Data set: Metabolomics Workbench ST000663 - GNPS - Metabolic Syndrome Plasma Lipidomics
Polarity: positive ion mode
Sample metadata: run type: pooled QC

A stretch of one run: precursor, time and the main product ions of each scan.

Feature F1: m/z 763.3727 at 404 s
#	Mass	int [%]
1	184.074	100
2	185.077	34
3	186.078	22
4	760.583	7
5	357.067	5
6	371.105	4
7	748.575	4
8	372.101	3
9	358.069	3
10	125.000	3
11	373.103	3

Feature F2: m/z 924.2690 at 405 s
#	Mass	int [%]
1	924.272	100
2	355.072	65
3	371.103	61
4	429.091	53
5	445.122	39
6	889.237	30
7	341.020	20
8	281.053	15
9	503.108	9
10	519.140	8
11	267.000	6
12	223.064	6
13	297.084	6
14	359.031	6
15	299.064	4
16	415.039	3
17	651.146	3
18	221.085	3
19	285.010	2
20	577.129	2
21	873.205	2
22	593.162	1
23	667.180	1
24	207.033	1
25	268.979	1
26	921.301	1

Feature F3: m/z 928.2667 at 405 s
#	Mass	int [%]
1	928.270	100
2	893.233	17
3	357.070	16
4	373.101	14
5	431.089	12
6	355.072	10
7	356.072	9
8	371.103	8
9	447.119	8
10	372.104	8
11	432.089	6
12	430.092	6
13	429.089	5
14	358.070	5
15	374.102	5
16	446.123	5
17	433.087	4
18	343.018	4
19	448.122	4
20	445.123	3
21	359.069	3
22	375.101	3
23	449.116	3
24	341.021	3
25	281.052	3
26	342.020	3
27	283.050	2
28	299.077	2
29	505.109	2
30	282.055	2
31	223.066	2
32	268.996	2
33	344.017	2
34	267.002	1
35	521.137	1
36	297.084	1

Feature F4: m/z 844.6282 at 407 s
#	Mass	int [%]
1	786.601	100
2	844.640	31
3	184.074	20
4	834.595	4
5	835.607	3

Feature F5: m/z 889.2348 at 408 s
#	Mass	int [%]
1	429.090	100
2	355.068	98
3	889.227	55
4	577.131	31
5	355.087	29
6	503.102	18
7	221.088	17
8	281.054	16
9	787.593	14
10	239.092	13
11	341.020	6
12	149.047	6
13	285.001	6
14	786.599	5
15	184.076	4

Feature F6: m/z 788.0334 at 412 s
#	Mass	int [%]
1	184.074	100
2	185.077	30
3	125.000	7
4	785.076	7
5	86.098	3

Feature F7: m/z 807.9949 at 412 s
#	Mass	int [%]
1	787.602	100
2	786.598	100
3	184.073	34
4	788.608	8
5	185.076	3

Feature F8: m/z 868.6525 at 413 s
#	Mass	int [%]
1	810.606	100
2	868.659	16
3	184.075	11

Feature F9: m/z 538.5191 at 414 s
#	Mass	int [%]
1	520.508	100
2	281.050	98
3	283.046	70
4	505.103	62
5	417.037	51
6	264.266	48
7	521.144	43
8	328.959	37
9	343.024	34
10	299.064	28
11	326.971	26
12	415.032	24
13	282.049	23
14	505.135	23
15	223.063	20
16	301.060	16
17	416.040	14
18	265.012	11
19	536.441	10
20	341.022	10
21	346.963	8
22	346.987	8
23	342.010	8
24	521.119	8
25	149.061	6
26	149.042	5
27	236.233	5
28	73.050	5
29	327.959	4
30	147.061	4
31	221.084	3
32	538.514	3

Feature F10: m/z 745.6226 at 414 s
#	Mass	int [%]
1	745.615	100
2	184.072	27
3	604.536	18
4	603.523	1
5	603.560	1

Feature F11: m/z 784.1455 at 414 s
#	Mass	int [%]
1	184.072	100
2	185.080	9
3	125.001	6
4	104.108	2

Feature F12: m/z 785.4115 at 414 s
#	Mass	int [%]
1	184.072	100
2	185.069	9
3	766.579	5

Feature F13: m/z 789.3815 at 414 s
#	Mass	int [%]
1	184.072	100
2	185.075	32
3	186.077	18
4	786.597	16
5	774.604	16
6	787.608	6
7	125.000	4

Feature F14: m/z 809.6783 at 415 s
#	Mass	int [%]
1	184.072	100
2	750.510	18
3	626.518	12
4	786.608	7
5	788.605	6
6	787.594	5
7	604.531	3
8	626.571	2
9	807.053	2
10	791.653	2

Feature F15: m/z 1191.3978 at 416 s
#	Mass	int [%]
1	786.598	100
2	1191.388	50
3	810.600	41
4	787.599	30
5	809.586	25
6	808.587	22
7	184.074	8
8	774.591	5
9	808.549	5
10	775.625	4
11	625.515	3
12	750.523	2

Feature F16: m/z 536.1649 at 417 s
#	Mass	int [%]
1	536.164	100
2	281.051	69
3	503.107	38
4	519.139	27
5	415.035	24
6	299.062	16
7	326.965	13
8	341.019	8
9	147.066	6
10	221.083	5
11	149.044	4
12	265.021	4
13	344.980	3
14	223.066	2
15	297.082	2
16	359.031	2
17	207.031	2
18	73.048	1

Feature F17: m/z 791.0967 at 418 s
#	Mass	int [%]
1	184.073	100
2	185.076	41
3	186.076	39
4	787.606	26
5	649.509	22
6	747.485	21
7	788.625	15
8	627.543	12
9	786.609	11
10	776.614	11
11	775.606	10
12	605.551	10
13	164.009	9
14	649.547	5
15	774.603	5
16	124.999	4

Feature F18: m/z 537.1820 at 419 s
#	Mass	int [%]
1	282.057	100
2	504.100	88
3	520.148	46
4	416.038	46
5	281.050	41
6	147.068	40
7	300.066	36
8	415.044	34
9	148.072	25
10	240.096	19
11	326.972	15
12	281.062	7

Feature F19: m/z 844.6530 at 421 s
#	Mass	int [%]
1	786.601	100
2	844.642	27
3	184.073	15
4	782.492	3

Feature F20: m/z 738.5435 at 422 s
#	Mass	int [%]
1	738.544	100
2	361.270	24
3	378.278	21
4	720.517	7
5	484.291	7
6	597.530	5
7	361.285	4
8	189.166	2
9	129.065	2
10	269.225	2
11	452.320	2
12	203.175	1
13	203.186	1

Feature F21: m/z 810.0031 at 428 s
#	Mass	int [%]
1	184.074	100
2	626.524	9
3	626.501	8
4	750.557	8
5	750.500	5
6	782.613	4
7	86.099	4
8	625.572	4
9	624.584	4
10	807.060	3
11	788.599	3
12	124.999	3
13	604.525	3

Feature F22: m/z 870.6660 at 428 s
#	Mass	int [%]
1	812.614	100
2	870.661	29
3	184.074	14

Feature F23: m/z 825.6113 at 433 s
#	Mass	int [%]
1	184.072	100
2	765.616	29
3	185.077	23
4	184.085	20
5	358.070	16
6	125.000	7

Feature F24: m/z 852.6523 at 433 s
#	Mass	int [%]
1	794.612	100
2	355.063	71
3	371.102	57
4	297.087	39
5	817.216	38
6	341.018	37
7	429.099	27
8	445.122	22
9	790.519	17
10	355.076	16
11	184.073	14
12	281.047	13
13	852.664	11
14	415.032	9
15	223.061	9
16	794.575	8
17	792.619	8
18	281.061	7
19	207.038	6
20	266.996	5
21	299.071	3

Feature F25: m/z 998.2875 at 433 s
#	Mass	int [%]
1	998.287	100
2	371.103	58
3	355.071	51
4	429.090	46
5	445.122	39
6	963.252	31
7	503.109	24
8	341.019	17
9	281.052	15
10	519.139	8
11	267.000	5
12	297.083	5
13	359.030	5
14	299.063	4
15	415.037	4
16	223.064	4
17	221.085	3
18	947.221	2
19	725.165	2
20	741.193	2
21	285.010	2
22	593.157	2
23	995.082	2
24	651.143	1
25	295.104	1
26	577.127	1

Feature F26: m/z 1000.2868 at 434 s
#	Mass	int [%]
1	1000.286	100
2	371.103	38
3	965.251	37
4	355.071	34
5	429.089	24
6	373.100	22
7	445.121	22
8	372.104	19
9	431.088	19
10	357.070	19
11	447.120	18
12	356.073	17
13	430.091	15
14	446.123	13
15	505.107	11
16	281.053	11
17	341.019	10
18	503.108	10
19	504.108	8
20	343.017	5
21	342.020	5
22	223.065	4
23	521.137	4
24	299.065	4
25	282.053	4
26	283.050	4
27	297.084	4
28	267.000	4
29	519.140	3
30	520.140	3
31	949.219	3
32	221.085	3
33	359.030	2
34	415.039	2
35	997.070	2
36	268.989	2

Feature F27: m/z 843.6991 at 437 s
#	Mass	int [%]
1	785.653	100
2	843.699	39
3	184.075	18
4	785.710	5

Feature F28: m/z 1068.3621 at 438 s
#	Mass	int [%]
1	1068.366	100
2	88.117	21
3	789.610	7
4	88.111	3

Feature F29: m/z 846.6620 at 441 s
#	Mass	int [%]
1	788.615	100
2	184.072	18

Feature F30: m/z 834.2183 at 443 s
#	Mass	int [%]
1	834.218	100
2	355.070	34
3	371.102	33
4	445.121	20
5	429.089	16
6	341.018	10
7	281.052	8
8	774.579	6
9	650.585	5
10	223.064	4
11	267.000	4
12	299.063	3
13	297.083	2
14	447.099	2
15	359.032	2
16	285.010	1
17	519.138	1
18	503.107	1
19	207.033	1
20	831.532	1
21	521.125	1
22	225.041	1
23	415.042	1

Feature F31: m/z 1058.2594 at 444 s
#	Mass	int [%]
1	1058.250	100
2	429.089	13
3	355.070	12
4	1023.215	11
5	371.102	8
6	653.119	7
7	579.103	6
8	563.068	5
9	281.049	5
10	1023.247	4
11	503.100	4
12	1023.176	4
13	505.085	4
14	637.092	4
15	727.144	3
16	341.019	3
17	489.067	3
18	1007.182	3
19	297.084	3
20	445.127	3
21	489.048	3
22	519.119	2
23	503.119	2
24	415.032	2
25	785.143	2
26	563.092	2
27	801.189	2
28	431.067	2
29	400.983	2
30	475.011	2
31	221.086	1
32	267.004	1
33	223.062	1
34	299.064	1
35	415.044	1
36	711.111	1

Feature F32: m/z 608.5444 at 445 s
#	Mass	int [%]
1	573.486	100
2	591.491	22
3	313.273	19
4	335.269	17
5	261.217	7
6	243.209	7
7	339.293	5
8	338.173	5
9	336.189	3
10	313.288	3
11	282.124	3
12	83.093	3
13	574.747	2
14	552.245	2

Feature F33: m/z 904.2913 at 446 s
#	Mass	int [%]
1	904.296	100
2	816.644	33
3	88.111	18
4	815.636	16
5	184.074	13
6	816.676	5

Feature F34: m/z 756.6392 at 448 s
#	Mass	int [%]
1	738.622	100
2	756.633	30
3	236.235	17
4	615.565	13
5	576.565	12
6	576.597	10
7	363.283	8
8	615.547	8
9	393.294	6
10	184.076	6
11	184.067	3
12	576.547	2

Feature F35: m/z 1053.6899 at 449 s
#	Mass	int [%]
1	1053.696	100
2	962.596	69
3	980.632	65
4	800.457	63
5	1018.672	58
6	219.174	47
7	582.302	32
8	1018.626	16
9	425.303	14
10	1036.648	11
11	1018.639	11
12	794.407	9
13	962.628	5

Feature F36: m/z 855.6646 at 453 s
#	Mass	int [%]
1	795.628	100
2	855.660	98
3	736.575	44
4	797.629	12
5	184.074	8
6	59.061	3

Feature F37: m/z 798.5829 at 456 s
#	Mass	int [%]
1	391.287	100
2	184.072	97
3	774.650	63
4	279.157	18
5	125.001	10
6	149.026	9
7	113.134	3

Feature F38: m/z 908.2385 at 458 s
#	Mass	int [%]
1	908.238	100
2	355.070	27
3	371.099	25
4	445.121	23
5	429.082	12
6	341.018	9
7	281.050	6
8	429.102	3
9	503.097	3
10	297.082	3
11	299.057	3
12	519.143	3
13	266.997	3
14	415.031	3
15	223.056	2
16	359.039	1
17	326.957	1
18	359.026	1
19	207.030	1
20	147.068	1

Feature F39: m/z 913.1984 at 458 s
#	Mass	int [%]
1	913.204	100
2	374.098	13
3	356.066	13
4	446.128	11
5	372.095	10
6	447.127	4
7	372.107	3

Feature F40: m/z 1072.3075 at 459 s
#	Mass	int [%]
1	1072.306	100
2	371.102	51
3	355.071	45
4	445.121	40
5	429.089	37
6	1037.271	35
7	503.108	20
8	341.019	13
9	281.052	13
10	519.139	9
11	577.126	6
12	297.083	4
13	415.037	4
14	267.000	4
15	299.063	4
16	221.084	3
17	359.029	3
18	223.064	3
19	1021.237	3
20	815.211	3
21	799.179	2
22	1068.861	2
23	295.104	2
24	593.159	2
25	667.175	1
26	369.122	1
27	741.193	1
28	285.009	1
